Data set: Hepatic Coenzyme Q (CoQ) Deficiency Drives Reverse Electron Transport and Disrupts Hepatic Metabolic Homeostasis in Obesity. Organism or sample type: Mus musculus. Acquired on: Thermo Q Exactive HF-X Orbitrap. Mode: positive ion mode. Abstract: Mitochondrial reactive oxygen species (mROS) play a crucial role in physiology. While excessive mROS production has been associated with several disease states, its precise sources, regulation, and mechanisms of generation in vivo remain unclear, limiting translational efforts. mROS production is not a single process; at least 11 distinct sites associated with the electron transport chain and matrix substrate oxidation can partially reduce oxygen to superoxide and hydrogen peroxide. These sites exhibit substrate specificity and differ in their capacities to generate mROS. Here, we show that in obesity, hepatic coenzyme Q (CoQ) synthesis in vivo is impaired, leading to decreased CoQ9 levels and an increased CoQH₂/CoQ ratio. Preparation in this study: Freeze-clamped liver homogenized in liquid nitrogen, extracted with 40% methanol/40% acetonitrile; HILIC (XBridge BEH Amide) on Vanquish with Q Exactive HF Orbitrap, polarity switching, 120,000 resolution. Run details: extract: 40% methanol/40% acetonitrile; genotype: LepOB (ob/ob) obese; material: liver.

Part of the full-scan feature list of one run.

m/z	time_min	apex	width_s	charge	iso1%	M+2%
266.923	6.34	2.0e4	21	-	-	-
195.088	6.34	1.8e4	21	-	-	-
267.968	6.36	1.8e5	12	-	-	-
269.966	6.36	1.6e5	14	-	-	-
286.943	6.36	1.4e5	28	1	17	-
250.941	6.36	1.1e5	11	1	14	94
326.935	6.36	9.0e4	18	-	-	-
318.900	6.36	8.4e4	6	-	-	-
340.882	6.36	8.2e4	9	-	-	-
420.971	6.36	6.6e4	35	-	-	-
462.959	6.36	5.7e4	11	-	-	-
184.972	6.36	4.8e4	33	-	-	-
203.035	6.36	4.5e4	4	-	-	-
392.907	6.36	4.3e4	10	-	-	-
350.897	6.36	4.2e4	28	-	-	-
402.883	6.36	4.1e4	10	-	-	-
256.014	6.36	4.0e4	6	-	-	-
380.875	6.36	3.4e4	9	-	-	-
271.964	6.36	3.3e4	15	-	-	-
296.918	6.36	3.1e4	15	-	-	-
104.973	6.36	2.7e4	8	-	-	-
170.129	6.36	2.3e4	10	-	-	-
432.900	6.36	2.2e4	8	-	-	-
212.936	6.36	1.8e4	20	-	-	-
252.928	6.36	1.8e4	9	-	-	-
279.976	6.38	7.1e4	6	-	-	-
174.012	6.38	6.5e4	6	-	-	-
345.948	6.38	6.2e4	4	-	-	-
216.022	6.38	5.7e4	6	-	-	-
176.128	6.38	5.2e4	5	-	-	-
315.969	6.38	5.0e4	6	-	-	-
210.990	6.38	4.6e4	5	-	-	-
374.011	6.38	4.5e4	5	-	-	-
288.916	6.38	4.0e4	6	-	-	-
263.977	6.38	3.9e4	22	-	-	-
181.974	6.38	3.8e4	38	-	-	-
286.918	6.38	3.3e4	18	-	-	-
175.002	6.38	2.3e4	18	-	-	-
456.015	6.38	1.9e4	5	-	-	-
338.968	6.40	1.7e5	19	1	10	-
210.005	6.40	1.3e5	6	-	-	-
292.008	6.40	1.2e5	8	-	-	-
200.997	6.40	1.1e5	20	-	-	-
188.023	6.40	1.0e5	6	-	-	-
249.998	6.40	7.0e4	6	-	-	-
233.966	6.40	3.9e4	6	-	-	-
332.001	6.40	3.7e4	5	-	-	-
167.995	6.40	3.4e4	5	-	-	-
339.931	6.40	2.9e4	5	-	-	-
140.999	6.40	2.6e4	20	-	-	-
338.946	6.40	2.6e4	19	-	-	-
290.884	6.40	2.5e4	27	-	-	-
140.995	6.40	2.3e4	9	-	-	-
200.005	6.40	2.0e4	19	-	-	-
265.061	6.42	1.7e5	6	-	-	-
102.092	6.42	1.5e5	10	-	-	-
200.069	6.42	1.4e5	8	-	-	-
282.087	6.42	1.2e5	6	-	-	-
353.994	6.42	7.0e4	6	-	-	-
267.059	6.42	6.4e4	6	-	-	-
266.098	6.42	6.4e4	9	-	-	-
355.992	6.42	6.4e4	6	-	-	-
273.959	6.42	5.4e4	6	-	-	-
284.086	6.42	4.8e4	6	-	-	-
253.176	6.42	4.5e4	10	-	-	-
297.202	6.42	4.4e4	14	-	-	-
99.979	6.42	3.4e4	43	-	-	-
184.920	6.42	2.7e4	41	-	-	-
199.949	6.42	2.7e4	33	-	-	-
228.016	6.42	2.4e4	6	-	-	-
379.923	6.42	2.1e4	6	-	-	-
112.979	6.45	9.0e4	28	-	-	-
162.037	6.45	8.6e4	6	-	-	-
162.226	6.45	5.9e4	8	-	-	-
260.081	6.45	4.8e4	8	-	-	-
380.956	6.45	4.2e4	31	-	-	-
284.207	6.45	3.7e4	17	-	-	-
298.953	6.45	3.4e4	18	-	-	-
196.953	6.45	2.8e4	15	-	-	-
204.016	6.45	2.7e4	22	-	-	-
162.989	6.45	2.5e4	6	-	-	-
444.932	6.45	1.9e4	22	-	-	-
196.918	6.45	1.8e4	17	-	-	-
321.952	6.45	1.7e4	17	-	-	-
128.082	6.45	1.6e4	8	-	-	-
256.965	6.47	9.0e4	19	-	-	-
140.997	6.47	4.2e4	18	-	-	-
378.960	6.47	3.9e4	19	-	-	-
162.623	6.47	3.9e4	8	-	-	-
164.967	6.47	2.7e4	15	-	-	-
216.056	6.47	2.5e4	14	-	-	-
162.625	6.47	2.3e4	8	-	-	-
279.942	6.47	1.8e4	17	-	-	-
182.025	6.47	1.7e4	15	-	-	-
174.128	6.47	1.7e4	49	-	-	-
297.991	6.49	1.2e5	19	-	-	-
269.040	6.49	7.3e4	8	-	-	-
145.014	6.49	4.8e4	18	-	-	-
167.049	6.49	3.6e4	23	-	-	-
172.944	6.49	3.1e4	15	-	-	-
